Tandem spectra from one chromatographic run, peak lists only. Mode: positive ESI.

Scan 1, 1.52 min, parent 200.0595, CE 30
	73.957 | 5
	74.097 | 5
	98.976 | 87
	100.076 | 3
	114.983 | 40
	116.972 | 36
	116.986 | 35
	117.970 | 5
	118.967 | 17
	119.019 | 3
	128.001 | 3
	131.995 | 18
	132.993 | 15
	133.991 | 6
	134.959 | 7
	134.996 | 15
	135.957 | 29
	142.035 | 2
	152.969 | 7
	153.967 | 27
	156.138 | 2
	157.975 | 15
	158.013 | 6
	158.972 | 41
	159.970 | 10
	160.045 | 11
	175.985 | 63
	176.023 | 4
	176.983 | 100
	177.043 | 3
	177.980 | 33
	178.056 | 4
	178.984 | 3
	179.978 | 3
	194.994 | 3
	197.201 | 3

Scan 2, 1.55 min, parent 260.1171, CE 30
	98.976 | 57
	104.993 | 3
	116.986 | 25
	134.996 | 8
	140.001 | 3
	142.948 | 19
	154.942 | 3
	158.013 | 12
	158.972 | 15
	160.045 | 6
	164.930 | 100
	175.985 | 3
	176.023 | 7
	176.983 | 21
	177.043 | 6
	177.981 | 5
	194.994 | 4
	202.885 | 4
	244.896 | 6

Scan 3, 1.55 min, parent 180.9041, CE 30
	56.966 | 3
	71.087 | 2
	92.075 | 2
	97.050 | 2
	98.059 | 2
	98.976 | 100
	99.979 | 2
	100.113 | 2
	101.009 | 2
	116.973 | 9
	116.986 | 45
	117.970 | 3
	117.989 | 2
	118.968 | 4
	119.019 | 2
	119.049 | 3
	123.080 | 3
	134.996 | 17
	138.993 | 3
	139.988 | 5
	140.002 | 4
	140.105 | 15
	141.139 | 2
	142.035 | 9
	142.123 | 4
	142.948 | 2
	158.012 | 4
	160.045 | 14
	178.056 | 3
	178.123 | 5
	180.904 | 4

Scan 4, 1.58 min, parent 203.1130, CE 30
	62.061 | 7
	93.962 | 7
	98.976 | 72
	99.979 | 8
	101.009 | 17
	102.969 | 11
	114.983 | 48
	116.986 | 35
	118.968 | 69
	119.019 | 23
	120.965 | 12
	120.979 | 8
	124.025 | 8
	132.993 | 11
	133.991 | 20
	134.997 | 13
	135.957 | 25
	136.954 | 13
	137.030 | 10
	142.035 | 56
	142.948 | 13
	149.024 | 14
	153.967 | 25
	154.965 | 9
	158.973 | 38
	159.970 | 24
	160.045 | 54
	164.930 | 54
	165.900 | 7
	176.983 | 63
	177.980 | 100
	178.056 | 14
	178.982 | 12
	179.978 | 17
	181.977 | 9
	186.912 | 29

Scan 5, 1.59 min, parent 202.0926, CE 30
	73.957 | 5
	74.097 | 3
	81.070 | 3
	98.976 | 80
	99.979 | 3
	100.076 | 4
	102.091 | 5
	114.983 | 49
	116.973 | 17
	116.986 | 38
	118.968 | 23
	119.019 | 8
	120.965 | 5
	131.996 | 7
	132.993 | 19
	133.991 | 10
	134.958 | 3
	134.997 | 13
	135.957 | 27
	141.103 | 3
	142.035 | 6
	153.967 | 32
	157.974 | 7
	158.972 | 40
	159.970 | 4
	160.045 | 16
	162.043 | 3
	175.985 | 23
	176.983 | 100
	177.043 | 3
	177.980 | 40
	178.983 | 3
	179.978 | 6
	181.977 | 3
	186.912 | 8
	189.979 | 3

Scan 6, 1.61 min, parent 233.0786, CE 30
	76.076 | 2
	90.868 | 1
	92.079 | 1
	118.086 | 2
	118.123 | 100
	124.873 | 1
	132.138 | 10
	132.147 | 2

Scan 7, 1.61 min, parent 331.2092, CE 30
	53.012 | 19
	58.999 | 22
	73.057 | 24
	87.992 | 21
	92.077 | 30
	93.894 | 24
	102.123 | 25
	144.908 | 26
	331.208 | 100

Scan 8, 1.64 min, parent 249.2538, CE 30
	118.123 | 32
	132.138 | 100
	133.142 | 10
	147.935 | 3
	164.931 | 6
	186.912 | 4

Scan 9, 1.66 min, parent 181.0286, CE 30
	86.097 | 1
	98.976 | 23
	98.985 | 100
	116.973 | 3
	116.986 | 14
	116.995 | 2
	118.968 | 1
	119.019 | 3
	127.016 | 52
	134.996 | 4
	138.993 | 1
	139.988 | 2
	140.002 | 1
	140.104 | 4
	142.035 | 3
	142.123 | 1
	142.948 | 2
	155.047 | 17
	160.045 | 3

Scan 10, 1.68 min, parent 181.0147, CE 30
	86.097 | 2
	98.976 | 35
	98.985 | 100
	116.973 | 4
	116.986 | 19
	118.968 | 2
	119.019 | 2
	127.016 | 51
	134.997 | 6
	138.993 | 2
	139.988 | 2
	140.001 | 1
	140.105 | 6
	142.035 | 4
	142.122 | 2
	142.948 | 4
	155.047 | 14
	158.013 | 1
	160.045 | 6
	178.056 | 1
	178.122 | 1

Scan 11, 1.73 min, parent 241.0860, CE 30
	59.020 | 2
	59.050 | 5
	81.071 | 2
	89.060 | 3
	98.976 | 100
	99.979 | 3
	102.128 | 4
	103.076 | 6
	114.983 | 7
	116.972 | 7
	116.986 | 52
	117.023 | 2
	119.019 | 3
	123.117 | 3
	127.016 | 5
	131.995 | 3
	134.996 | 15
	135.956 | 3
	140.002 | 16
	142.035 | 7
	153.007 | 2
	157.975 | 7
	158.012 | 22
	158.973 | 17
	159.970 | 3
	160.046 | 16
	161.134 | 2
	175.985 | 22
	176.023 | 7
	176.983 | 26
	177.043 | 5
	177.981 | 8
	178.056 | 5

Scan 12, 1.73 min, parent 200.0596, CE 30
	73.957 | 6
	74.097 | 6
	98.976 | 87
	100.076 | 3
	101.009 | 3
	114.983 | 49
	116.972 | 35
	116.986 | 39
	117.946 | 3
	117.970 | 4
	118.968 | 15
	119.019 | 4
	131.995 | 19
	132.993 | 16
	133.991 | 10
	134.959 | 7
	134.997 | 21
	135.957 | 28
	140.002 | 3
	141.102 | 3
	142.035 | 5
	152.969 | 6
	153.967 | 29
	154.964 | 5
	157.975 | 17
	158.012 | 5
	158.973 | 44
	159.970 | 7
	160.046 | 13
	175.985 | 72
	176.023 | 5
	176.983 | 100
	177.980 | 44
	178.057 | 3
	179.978 | 5
	194.994 | 4

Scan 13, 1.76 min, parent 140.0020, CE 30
	55.055 | 3
	56.050 | 16
	56.966 | 1
	57.071 | 8
	58.066 | 100
	59.069 | 3
	67.055 | 3
	70.066 | 8
	72.045 | 2
	72.082 | 40
	73.085 | 1
	82.066 | 3
	83.086 | 2
	84.081 | 27
	86.097 | 3
	95.086 | 2
	96.081 | 2
	97.051 | 1
	97.065 | 2
	97.076 | 1
	98.097 | 2
	98.976 | 4
	98.984 | 4
	100.113 | 2
	101.097 | 1
	102.128 | 1
	113.096 | 3
	116.972 | 4
	116.986 | 2
	117.970 | 3
	118.968 | 2
	121.040 | 1
	124.112 | 4
	138.055 | 1
	138.091 | 4
	138.128 | 6

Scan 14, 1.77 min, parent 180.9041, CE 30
	56.966 | 3
	71.086 | 3
	81.071 | 2
	86.097 | 2
	92.077 | 3
	98.976 | 100
	98.985 | 60
	99.979 | 3
	100.113 | 2
	116.973 | 9
	116.986 | 53
	118.968 | 4
	119.020 | 2
	123.081 | 2
	127.016 | 35
	134.997 | 21
	135.034 | 2
	138.993 | 4
	139.988 | 7
	140.002 | 5
	140.105 | 10
	140.991 | 2
	142.035 | 8
	142.122 | 5
	142.948 | 3
	155.046 | 10
	158.013 | 3
	160.046 | 14
	178.056 | 2
	178.122 | 4

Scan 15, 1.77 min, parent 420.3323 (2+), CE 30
	62.851 | 12
	71.282 | 14
	79.256 | 15
	90.473 | 14
	117.957 | 13
	120.743 | 15
	141.084 | 17
	149.609 | 15
	159.186 | 17
	171.138 | 100
	180.904 | 20
	182.987 | 18
	247.006 | 17
	254.046 | 18
	463.570 | 17
	561.228 | 17
	590.678 | 18
	722.568 | 15
	755.273 | 18
	817.485 | 17

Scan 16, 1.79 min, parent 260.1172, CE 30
	50.902 | 3
	53.906 | 3
	98.976 | 95
	104.993 | 4
	114.983 | 7
	116.986 | 48
	132.138 | 7
	134.905 | 4
	134.996 | 11
	135.957 | 4
	140.002 | 12
	142.035 | 7
	142.948 | 23
	153.967 | 6
	154.942 | 4
	158.013 | 27
	158.973 | 18
	160.046 | 16
	164.930 | 100
	175.985 | 13
	176.023 | 13
	176.983 | 30
	177.043 | 6
	177.981 | 9
	178.056 | 5
	179.990 | 4
	194.994 | 9
	206.072 | 5
	244.897 | 6

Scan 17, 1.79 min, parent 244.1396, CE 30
	51.012 | 6
	67.943 | 7
	98.976 | 100
	101.009 | 19
	102.969 | 8
	116.987 | 42
	119.019 | 54
	120.021 | 7
	121.017 | 9
	134.996 | 14
	137.030 | 9
	140.002 | 16
	142.035 | 37
	143.035 | 9
	158.013 | 14
	160.046 | 33
	161.066 | 39
	162.043 | 10
	164.930 | 8
	176.983 | 12
	177.980 | 18
	179.076 | 19
	227.095 | 9

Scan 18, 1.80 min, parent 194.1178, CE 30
	58.066 | 24
	79.899 | 13
	81.096 | 16
	82.968 | 15
	89.060 | 53
	118.123 | 15
	121.101 | 25
	125.985 | 24
	127.999 | 16
	135.044 | 33
	154.120 | 40
	155.154 | 42
	194.116 | 100

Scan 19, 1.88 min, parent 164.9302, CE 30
	61.029 | 25
	62.983 | 25
	89.103 | 6
	101.009 | 14
	105.034 | 16
	107.086 | 10
	119.019 | 42
	124.024 | 20
	124.087 | 9
	126.089 | 10
	137.030 | 12
	139.843 | 7
	141.854 | 6
	142.035 | 89
	143.036 | 16
	144.032 | 23
	154.894 | 7
	159.042 | 9
	162.127 | 13
	164.930 | 100

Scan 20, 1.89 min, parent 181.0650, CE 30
	56.966 | 2
	71.086 | 2
	86.097 | 3
	92.077 | 2
	98.058 | 2
	98.976 | 100
	98.985 | 37
	99.979 | 3
	100.113 | 3
	101.009 | 3
	116.973 | 11
	116.986 | 56
	117.970 | 4
	118.968 | 4
	119.019 | 10
	121.077 | 2
	124.024 | 3
	124.938 | 3
	127.016 | 14
	134.997 | 18
	137.031 | 2
	138.993 | 3
	139.988 | 5
	140.002 | 3
	140.105 | 10
	141.138 | 4
	141.983 | 2
	142.035 | 11
	142.123 | 3
	142.948 | 6
	155.046 | 7
	158.012 | 4
	160.046 | 17
	165.969 | 2
	178.057 | 3
	178.122 | 5

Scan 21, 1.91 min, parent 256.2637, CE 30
	98.976 | 100
	102.092 | 29
	116.986 | 57
	158.012 | 79
	175.985 | 82
	176.023 | 96
	176.983 | 31
	194.994 | 53
	256.265 | 37

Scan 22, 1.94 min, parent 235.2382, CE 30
	76.077 | 3
	86.097 | 2
	98.976 | 2
	118.087 | 2
	118.123 | 100
	119.126 | 6
	132.138 | 11
	136.932 | 1
	154.942 | 2
	172.952 | 2
	194.995 | 2
	213.940 | 2
	214.938 | 7

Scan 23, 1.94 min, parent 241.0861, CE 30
	59.050 | 4
	81.070 | 2
	89.060 | 3
	98.976 | 100
	99.979 | 3
	102.092 | 7
	102.128 | 3
	102.137 | 2
	103.076 | 4
	114.983 | 7
	116.986 | 42
	118.968 | 2
	119.019 | 4
	123.117 | 3
	128.117 | 2
	131.995 | 3
	134.997 | 13
	135.957 | 3
	140.002 | 13
	142.035 | 5
	142.046 | 2
	151.847 | 2
	153.967 | 3
	157.975 | 5
	158.013 | 18
	158.973 | 11
	159.970 | 4
	160.046 | 12
	161.066 | 5
	175.986 | 17
	176.023 | 8
	176.983 | 26
	177.043 | 4
	177.980 | 10
	178.056 | 4
	207.138 | 2

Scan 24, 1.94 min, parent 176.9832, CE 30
	58.066 | 23
	73.030 | 18
	73.957 | 24
	77.881 | 18
	82.048 | 19
	98.976 | 100
	114.983 | 58
	116.972 | 56
	116.986 | 36
	118.086 | 97
	118.123 | 37
	119.050 | 39
	131.996 | 39
	135.957 | 46
	138.993 | 88
	153.967 | 57
	174.128 | 38
	176.984 | 29

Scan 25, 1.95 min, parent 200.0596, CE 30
	56.966 | 2
	73.957 | 6
	74.097 | 5
	98.976 | 90
	100.076 | 3
	102.092 | 2
	114.983 | 48
	116.972 | 38
	116.986 | 43
	117.970 | 3
	118.967 | 16
	119.019 | 3
	131.995 | 20
	132.993 | 15
	133.991 | 9
	134.959 | 6
	134.996 | 13
	135.956 | 34
	140.002 | 4
	141.102 | 3
	142.035 | 5
	152.969 | 7
	153.967 | 30
	154.964 | 3
	157.975 | 18
	158.013 | 6
	158.973 | 45
	159.971 | 7
	160.046 | 11
	175.985 | 72
	176.023 | 6
	176.983 | 100
	177.980 | 33
	178.057 | 3
	178.984 | 3
	179.978 | 4

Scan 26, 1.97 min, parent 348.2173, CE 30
	57.391 | 7
	63.692 | 7
	65.152 | 8
	67.634 | 9
	73.381 | 7
	88.113 | 100
	131.752 | 10
	141.624 | 8
	142.267 | 8
	263.457 | 8
	325.513 | 8

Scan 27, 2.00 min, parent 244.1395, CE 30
	69.972 | 7
	98.976 | 100
	101.009 | 25
	102.092 | 8
	102.969 | 11
	116.986 | 53
	119.019 | 60
	121.017 | 10
	134.997 | 12
	137.029 | 16
	140.002 | 20
	142.035 | 57
	144.032 | 11
	158.013 | 11
	158.973 | 19
	160.046 | 65
	161.066 | 59
	162.068 | 12
	164.931 | 9
	176.983 | 18
	177.981 | 20
	178.055 | 14
	179.076 | 21
	186.912 | 10
	242.284 | 19

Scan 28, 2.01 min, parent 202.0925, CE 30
	73.957 | 10
	74.097 | 4
	98.976 | 84
	99.979 | 3
	100.076 | 4
	101.009 | 4
	114.983 | 48
	116.973 | 17
	116.986 | 44
	117.970 | 5
	118.968 | 18
	119.019 | 10
	131.996 | 7
	132.993 | 18
	133.991 | 10
	134.997 | 11
	135.957 | 30
	135.989 | 3
	137.030 | 5
	142.035 | 6
	152.969 | 5
	153.967 | 34
	154.965 | 5
	157.975 | 7
	158.012 | 7
	158.973 | 44
	159.971 | 10
	160.045 | 10
	175.985 | 26
	176.024 | 3
	176.983 | 100
	177.980 | 36
	178.057 | 3
	179.978 | 6
	186.912 | 3
	200.000 | 3

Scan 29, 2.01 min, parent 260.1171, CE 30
	66.961 | 3
	85.109 | 4
	98.976 | 100
	104.992 | 8
	114.983 | 8
	116.986 | 46
	134.973 | 5
	134.997 | 10
	135.957 | 9
	140.002 | 9
	142.037 | 4
	142.948 | 12
	153.967 | 6
	158.013 | 22
	158.972 | 24
	159.034 | 5
	160.046 | 15
	164.930 | 77
	175.985 | 13
	176.023 | 12
	176.983 | 40
	177.019 | 4
	177.044 | 11
	177.981 | 8
	178.055 | 6
	189.055 | 56
	189.855 | 4
	190.058 | 7
	194.994 | 10
	201.123 | 4
	239.880 | 4
	243.101 | 6

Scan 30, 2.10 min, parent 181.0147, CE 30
	56.002 | 2
	56.966 | 3
	71.086 | 2
	86.097 | 4
	98.976 | 100
	98.985 | 18
	99.979 | 3
	101.009 | 4
	116.973 | 11
	116.986 | 54
	117.970 | 2
	118.967 | 5
	119.020 | 8
	119.085 | 2
	121.101 | 2
	123.080 | 2
	124.025 | 2
	124.938 | 2
	127.015 | 10
	134.996 | 17
	138.993 | 3
	139.988 | 7
	140.001 | 4
	140.104 | 7
	140.991 | 2
	141.984 | 2
	142.035 | 14
	142.123 | 4
	142.948 | 6
	149.960 | 2
	155.047 | 2
	158.013 | 3
	160.045 | 13
	170.919 | 2
	178.055 | 3
	178.123 | 3

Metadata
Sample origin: Homo sapiens
MS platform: Thermo Q Exactive Orbitrap
Material: cultured cells
Genotype: IFITM3 overexpression
Strain: K562
Run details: chromatography: Reversed phase; ACQUITY UPLC HSS T3 (150 x 2.1mm,1.8um); group: K562 Oe-IFITM3
Project: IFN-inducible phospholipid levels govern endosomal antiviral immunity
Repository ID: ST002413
